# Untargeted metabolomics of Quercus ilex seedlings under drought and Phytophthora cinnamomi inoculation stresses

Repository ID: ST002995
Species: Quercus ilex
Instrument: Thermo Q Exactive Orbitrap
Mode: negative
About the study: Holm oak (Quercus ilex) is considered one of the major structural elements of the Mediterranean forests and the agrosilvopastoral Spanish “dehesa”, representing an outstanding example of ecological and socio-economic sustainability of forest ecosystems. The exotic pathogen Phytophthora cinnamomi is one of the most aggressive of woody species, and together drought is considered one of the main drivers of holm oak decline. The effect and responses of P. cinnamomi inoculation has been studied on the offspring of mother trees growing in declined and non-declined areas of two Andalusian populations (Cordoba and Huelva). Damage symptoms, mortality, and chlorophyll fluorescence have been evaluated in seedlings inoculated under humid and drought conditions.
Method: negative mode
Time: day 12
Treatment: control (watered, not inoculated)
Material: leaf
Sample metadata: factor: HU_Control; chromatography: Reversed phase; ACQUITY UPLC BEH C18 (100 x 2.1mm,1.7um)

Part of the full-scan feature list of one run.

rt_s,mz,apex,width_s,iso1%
595,91.004,3.5e6,4,-
595,89.024,1.1e6,3,-
596,295.227,3.7e6,3,20
596,99.926,1.1e6,2,-
597,115.920,6.2e6,5,-
597,131.944,2.2e6,2,-
598,266.919,2.7e6,80,-
598,78.959,1.8e6,5,-
599,669.349,2.4e6,3,39
600,112.981,3.2e6,5,-
601,789.352,7.0e6,2,38
601,773.336,1.0e6,2,41
601,857.340,2.2e6,2,43
601,91.004,3.5e6,5,-
601,311.223,1.9e6,2,21
602,89.024,1.2e6,19,-
602,144.923,3.3e6,4,-
603,131.944,2.2e6,6,10
603,78.959,1.9e6,3,-
605,91.004,3.3e6,3,-
605,99.926,1.3e6,13,-
605,419.301,8.8e5,3,29
605,613.280,1.3e6,3,-
605,110.976,6.3e6,72,-
605,630.302,1.6e6,2,31
605,614.284,8.6e5,3,36
605,347.171,8.1e5,2,-
606,112.982,3.0e6,3,-
606,212.911,2.1e6,59,-
606,789.352,5.8e6,2,37
606,857.339,1.7e6,2,46
606,781.462,1.1e6,3,50
606,773.336,8.5e5,2,38
607,474.262,4.0e6,2,29
607,365.230,3.9e6,2,20
607,241.072,7.9e5,34,-
607,333.135,3.4e6,3,13
607,91.004,3.3e6,4,-
607,471.347,1.6e6,2,34
607,433.218,1.6e6,2,21
607,401.122,1.1e6,3,17
608,78.959,1.7e6,2,-
608,115.920,6.3e6,5,-
608,297.153,7.3e6,5,17
609,144.923,2.9e6,3,-
609,131.944,2.2e6,3,-
609,102.932,1.2e6,1,-
609,98.939,1.3e6,9,-
610,627.299,9.1e6,2,33
610,611.283,1.4e6,2,32
610,549.283,8.2e5,2,44
610,695.287,1.7e6,2,32
610,645.258,1.3e6,2,33
611,91.004,3.1e6,3,-
611,112.982,3.1e6,5,-
611,115.920,6.1e6,4,-
612,562.314,7.6e6,2,32
612,630.302,1.5e6,2,31
612,379.156,1.9e6,6,21
612,78.959,1.9e6,9,-
613,474.262,3.7e6,3,26
613,144.923,3.1e6,7,-
613,997.516,1.1e6,4,64
615,478.390,1.7e6,3,29
615,131.944,2.2e6,3,-
615,723.380,4.1e6,2,40
615,695.287,1.6e6,2,29
615,791.368,1.0e6,3,40
615,471.347,9.9e5,2,38
615,645.258,9.8e5,2,36
615,549.283,8.1e5,2,30
615,627.299,7.9e6,2,34
615,611.283,1.0e6,2,30
616,91.004,3.3e6,5,-
616,89.024,1.0e6,2,-
617,553.263,5.2e6,4,30
617,571.221,1.0e6,4,-
617,299.259,4.4e6,2,19
617,899.464,1.0e6,3,46
617,367.246,7.8e5,2,24
618,277.217,1.1e6,5,-
619,115.920,6.1e6,3,-
619,91.004,2.9e6,2,-
620,144.923,3.3e6,3,-
620,564.330,2.8e6,2,34
620,791.368,8.1e5,2,38
620,723.380,2.6e6,2,39
621,476.278,2.0e6,2,23
621,98.939,1.3e6,121,-
621,91.004,3.3e6,6,-
621,131.944,2.2e6,6,-
622,99.926,1.2e6,12,-
622,128.950,1.1e6,161,-
622,333.220,8.5e5,2,19
622,144.923,3.4e6,6,-
622,78.959,2.0e6,3,-
622,519.368,1.7e6,3,33
622,587.356,1.0e6,2,32
624,577.268,3.8e6,3,30
624,561.327,5.5e6,2,34
